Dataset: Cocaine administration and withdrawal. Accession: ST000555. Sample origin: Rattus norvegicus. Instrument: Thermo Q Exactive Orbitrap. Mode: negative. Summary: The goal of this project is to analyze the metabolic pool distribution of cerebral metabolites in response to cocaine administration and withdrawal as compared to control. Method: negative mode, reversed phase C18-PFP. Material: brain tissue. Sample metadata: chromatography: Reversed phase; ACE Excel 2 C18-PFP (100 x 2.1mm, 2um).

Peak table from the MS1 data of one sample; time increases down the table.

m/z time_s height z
982.3 308 9.6e3 -
755.3 308 9.5e3 -
697.2 308 8.8e3 -
493.3 308 8.4e3 -
500.4 308 8.2e3 -
996.3 308 7.7e3 1
673.3 308 7.6e3 -
622.3 308 7.6e3 -
492.4 308 6.0e3 -
998.5 308 5.9e3 -
679.2 309 3.4e4 -
701.0 309 1.6e4 -
951.5 309 1.5e4 -
157.1 309 1.5e4 -
784.7 309 1.3e4 -
941.3 309 1.2e4 -
513.3 309 1.1e4 -
973.1 309 1.1e4 -
588.2 309 8.9e3 -
715.3 309 8.4e3 -
722.6 309 8.0e3 -
514.4 309 7.2e3 -
408.4 309 7.1e3 -
304.3 309 6.7e3 -
971.3 309 6.4e3 -
536.0 309 6.2e3 -
721.7 309 5.7e3 -
267.2 309 3.7e4 -
319.3 309 3.4e4 1
402.2 309 3.2e4 -
978.2 309 2.3e4 1
235.2 309 1.9e4 -
416.2 309 1.2e4 -
656.6 309 1.1e4 -
563.3 309 1.0e4 -
869.1 309 9.0e3 -
476.2 309 8.0e3 -
710.2 309 7.6e3 1
744.3 309 7.4e3 -
236.3 309 6.3e3 -
878.4 309 5.7e3 -
381.2 309 1.7e4 -
866.8 309 1.0e4 -
540.6 309 1.0e4 -
831.3 309 9.0e3 -
669.2 309 7.6e3 -
999.6 309 7.5e3 -
481.3 309 7.2e3 -
518.5 309 7.1e3 1
792.4 309 6.7e3 -
886.9 309 5.9e3 -
749.4 310 2.8e4 1
512.8 310 2.7e4 1
487.2 310 1.8e4 -
842.9 310 1.6e4 -
343.2 310 1.4e4 -
121.1 310 1.3e4 -
433.3 310 1.2e4 -
437.1 310 1.2e4 -
639.4 310 1.1e4 -
344.3 310 1.0e4 -
876.3 310 1.0e4 -
889.0 310 9.9e3 -
763.2 310 9.4e3 -
808.2 310 8.6e3 -
574.8 310 8.6e3 -
404.5 310 8.6e3 -
541.2 310 8.4e3 -
966.8 310 8.3e3 -
965.7 310 8.1e3 -
723.4 310 6.7e3 -
883.2 310 6.6e3 -
500.9 310 6.4e3 -
774.9 310 6.4e3 -
834.5 310 6.0e3 -
750.8 310 1.8e4 -
880.5 310 1.7e4 -
203.3 310 1.6e4 -
351.3 310 1.5e4 -
735.4 310 1.5e4 -
468.6 310 1.2e4 -
852.3 310 9.9e3 -
431.1 310 9.0e3 -
578.7 310 8.8e3 -
469.3 310 8.5e3 -
769.1 310 8.1e3 -
623.2 310 7.3e3 -
385.3 310 2.1e4 -
766.7 310 1.7e4 -
858.4 310 1.2e4 -
421.3 310 1.1e4 -
901.5 310 1.0e4 -
788.3 310 9.6e3 -
484.4 310 9.4e3 -
806.6 310 9.4e3 -
762.3 310 8.0e3 -
884.3 310 6.7e3 1
836.8 310 6.6e3 -
920.0 310 5.8e3 -
263.2 311 3.4e4 1
705.3 311 3.0e4 1
384.5 311 1.5e4 -
958.3 311 1.5e4 -
861.5 311 1.0e4 -
811.0 311 9.5e3 -
830.8 311 8.5e3 -
743.3 311 7.7e3 -
924.2 311 7.5e3 -
553.4 311 6.9e3 -
841.9 311 6.2e3 -
324.2 311 5.8e3 -
359.3 311 2.4e4 -
865.9 311 1.2e4 -
306.2 311 9.6e3 -
646.3 311 9.3e3 -
632.3 311 6.7e3 -
912.4 311 6.4e3 -
522.4 311 6.0e3 -
444.6 312 1.1e4 -
770.7 312 1.0e4 -
789.0 312 8.0e3 -
971.9 312 7.4e3 -
483.3 312 7.3e3 -
976.8 312 7.2e3 -
267.2 312 2.4e4 -
287.2 312 2.2e4 1
826.3 312 1.4e4 -
893.2 312 1.0e4 -
101.0 312 1.0e4 -
388.3 312 8.5e3 -
310.4 312 8.5e3 -
367.3 312 8.2e3 -
440.5 312 7.5e3 -
395.3 312 7.4e3 -
219.2 312 7.4e3 -
989.2 312 7.3e3 -
625.0 312 7.2e3 -
922.2 312 7.0e3 -
601.4 312 6.0e3 -
653.5 312 5.9e3 -
562.8 312 2.5e4 -
461.3 312 2.3e4 -
940.3 312 1.9e4 -
698.5 312 1.8e4 -
855.3 312 1.5e4 -
899.9 312 9.7e3 -
872.1 312 8.9e3 -
967.3 312 8.0e3 -
793.2 312 8.0e3 -
916.3 312 7.4e3 1
671.2 312 6.8e3 -
614.3 312 6.7e3 -
966.3 312 6.6e3 -
775.4 312 6.0e3 -
863.6 313 1.6e4 -
243.3 313 9.4e3 -
963.9 313 8.6e3 -
565.4 313 8.1e3 -
529.4 313 7.7e3 -
854.3 313 7.5e3 -
800.6 313 7.1e3 -
986.4 313 6.5e3 -
892.4 313 5.8e3 -
357.0 313 4.0e4 1
830.1 313 3.4e4 -
356.0 313 3.0e4 -
403.3 313 2.8e4 -
381.0 313 2.8e4 1
339.3 313 2.5e4 -
957.2 313 2.3e4 -
464.7 313 1.6e4 -
715.5 313 1.5e4 -
896.9 313 1.4e4 -
962.2 313 1.3e4 -
805.4 313 1.3e4 -
931.0 313 1.3e4 -
486.5 313 1.2e4 -
414.3 313 1.1e4 -
307.3 313 1.1e4 -
158.1 313 9.6e3 -
924.7 313 9.5e3 -
349.2 313 9.2e3 -
350.2 313 7.8e3 -
685.2 314 2.0e4 -
373.2 314 1.7e4 -
910.0 314 1.4e4 -
675.5 314 1.2e4 -
337.3 314 1.2e4 -
914.2 314 1.1e4 -
351.2 314 1.0e4 -
946.7 314 9.7e3 -
943.6 314 9.3e3 -
812.9 314 8.8e3 1
838.6 314 8.8e3 -
862.7 314 8.7e3 -
856.4 314 7.6e3 -
603.2 314 6.7e3 -
402.5 314 6.6e3 -
478.4 314 6.2e3 -
551.2 314 6.1e3 -
663.4 314 3.6e4 -
864.3 314 3.5e4 -
475.2 314 3.3e4 -
435.4 314 3.0e4 1
270.9 314 2.9e4 -
85.1 314 2.4e4 -
465.6 314 2.2e4 -
979.4 314 2.2e4 -
438.1 314 2.0e4 -
582.2 314 1.9e4 -
809.7 314 1.9e4 -
473.4 314 1.8e4 -
523.4 314 1.7e4 -
923.2 314 1.6e4 -
537.5 314 1.5e4 -
925.6 314 1.5e4 -
627.7 314 1.5e4 -
868.5 314 1.5e4 -
340.3 314 1.3e4 -
197.1 314 1.3e4 -
491.2 314 1.1e4 -
182.9 314 1.1e4 -
707.5 314 8.7e3 -
533.5 314 8.6e3 -
532.2 314 8.5e3 -
754.8 314 8.4e3 -
569.8 314 8.4e3 -
580.9 314 8.1e3 -
615.3 314 7.9e3 -
165.1 314 7.4e3 -
611.9 314 6.6e3 -
586.3 314 6.4e3 -
441.3 314 3.7e4 1
364.7 314 3.5e4 -
448.5 314 3.2e4 -
854.0 314 2.5e4 -
488.9 314 2.2e4 -
926.3 314 1.8e4 -
516.0 314 1.8e4 -
375.2 314 1.4e4 -
965.2 314 1.3e4 -
231.2 314 1.3e4 -
745.2 314 1.2e4 -
485.6 314 1.1e4 -
772.5 314 1.1e4 -
801.4 314 1.1e4 -
605.1 314 1.1e4 -
476.7 314 1.1e4 -
802.3 314 9.5e3 -
411.3 314 9.3e3 -
308.5 314 8.5e3 -
911.8 314 6.2e3 -
175.1 314 6.2e3 -
123.0 314 6.2e3 -
591.4 315 4.1e4 -
321.2 315 3.1e4 -
425.0 315 3.1e4 -
258.9 315 2.4e4 -
385.2 315 2.3e4 -
621.5 315 1.9e4 -
898.7 315 1.6e4 -
841.3 315 1.5e4 1
804.2 315 1.4e4 -
921.8 315 1.4e4 -
824.2 315 1.4e4 -
521.3 315 1.3e4 -
481.6 315 1.2e4 -
404.2 315 1.1e4 -
318.5 315 1.0e4 -
695.4 315 9.4e3 -
701.6 315 9.4e3 -
599.2 315 9.1e3 -
389.2 315 9.1e3 -
87.0 315 8.9e3 -
873.5 315 8.1e3 -
571.9 315 7.8e3 -
867.3 315 7.4e3 -
795.9 315 6.9e3 -
810.2 315 6.7e3 -
293.2 315 3.2e4 -
271.3 315 3.1e4 -
359.3 315 2.7e4 -
365.1 315 2.3e4 -
447.4 315 2.1e4 -
354.3 315 2.0e4 -
950.1 315 1.7e4 -
717.0 315 1.7e4 -
930.1 315 1.6e4 1
567.4 315 1.3e4 1
982.4 315 1.2e4 -
901.0 315 1.1e4 -
978.3 315 9.1e3 -
848.7 315 9.0e3 -
917.2 315 8.5e3 -
492.4 315 8.2e3 -
732.9 315 7.5e3 -
677.4 315 6.6e3 -
753.9 315 5.7e3 -
687.6 316 2.7e4 -
121.0 316 1.1e4 -
752.4 316 1.0e4 -
762.5 316 8.1e3 -
738.3 316 8.0e3 -
643.3 316 7.6e3 -
478.0 316 6.9e3 -
786.0 316 6.6e3 -
730.5 316 6.4e3 -
552.1 316 9.3e3 -
550.7 316 8.9e3 -
823.5 316 8.8e3 1
655.4 316 7.7e3 -
731.6 316 5.9e3 -
372.6 316 2.5e4 -
309.3 316 2.0e4 -
382.7 316 1.6e4 -
642.7 316 1.6e4 -
371.2 316 1.4e4 -
274.0 316 1.2e4 -
842.2 316 1.1e4 -
751.2 316 1.1e4 -
973.4 316 1.0e4 -
789.2 316 1.0e4 -
676.0 316 9.8e3 -
517.5 316 8.3e3 -
719.4 316 7.3e3 -
723.1 316 6.8e3 -
758.6 316 6.6e3 -
606.6 316 6.4e3 -
269.2 317 3.2e4 -
699.5 317 1.9e4 -
622.8 317 1.8e4 1
171.2 317 1.5e4 -
480.3 317 1.4e4 -
383.2 317 1.4e4 -
564.5 317 1.2e4 -
270.2 317 1.1e4 -
899.3 317 9.7e3 -
778.2 317 7.8e3 -
368.3 317 7.8e3 -
639.2 317 2.5e4 1
952.2 317 2.2e4 -
903.4 317 1.7e4 -
901.2 317 1.5e4 -
674.6 317 1.5e4 -
675.3 317 1.4e4 -
927.4 317 1.3e4 -
491.1 317 1.1e4 -
806.5 317 1.1e4 -
748.5 317 1.1e4 -
822.8 317 1.1e4 -
680.4 317 8.4e3 -
654.3 317 8.2e3 -
137.0 317 7.0e3 -
544.4 317 5.8e3 -
723.9 317 5.6e3 -
904.0 318 3.2e4 -
421.3 318 3.2e4 -
722.4 318 2.6e4 -
682.5 318 2.5e4 -
972.1 318 1.6e4 -
636.8 318 1.6e4 -
663.9 318 1.4e4 -
487.3 318 8.2e3 -
408.2 318 7.7e3 -
470.1 318 3.4e4 -
658.7 318 3.0e4 -
829.8 318 3.0e4 -
698.5 318 2.9e4 -
988.3 318 2.3e4 -
471.2 318 2.1e4 -
343.2 318 1.6e4 -
720.5 318 1.4e4 -
718.4 318 1.2e4 -
651.2 318 1.1e4 -
419.1 318 1.1e4 -
817.2 318 3.6e4 -
479.1 318 3.4e4 -
833.6 318 2.8e4 -
647.4 318 2.6e4 -
657.7 318 2.3e4 -
482.4 318 2.1e4 -
450.4 318 1.8e4 -
860.6 318 1.7e4 -
881.8 318 1.6e4 -
972.8 318 1.5e4 -
425.4 318 1.5e4 -
631.5 318 1.4e4 -
173.1 318 6.2e3 -
831.7 319 3.2e4 -
946.2 319 2.9e4 -
503.3 319 2.9e4 -
873.6 319 2.6e4 -
877.4 319 2.6e4 -
528.2 319 2.2e4 -
482.9 319 1.8e4 -
709.5 319 1.7e4 -
457.0 319 1.7e4 -
950.0 319 1.7e4 -
646.4 319 1.5e4 -
832.4 319 1.5e4 -
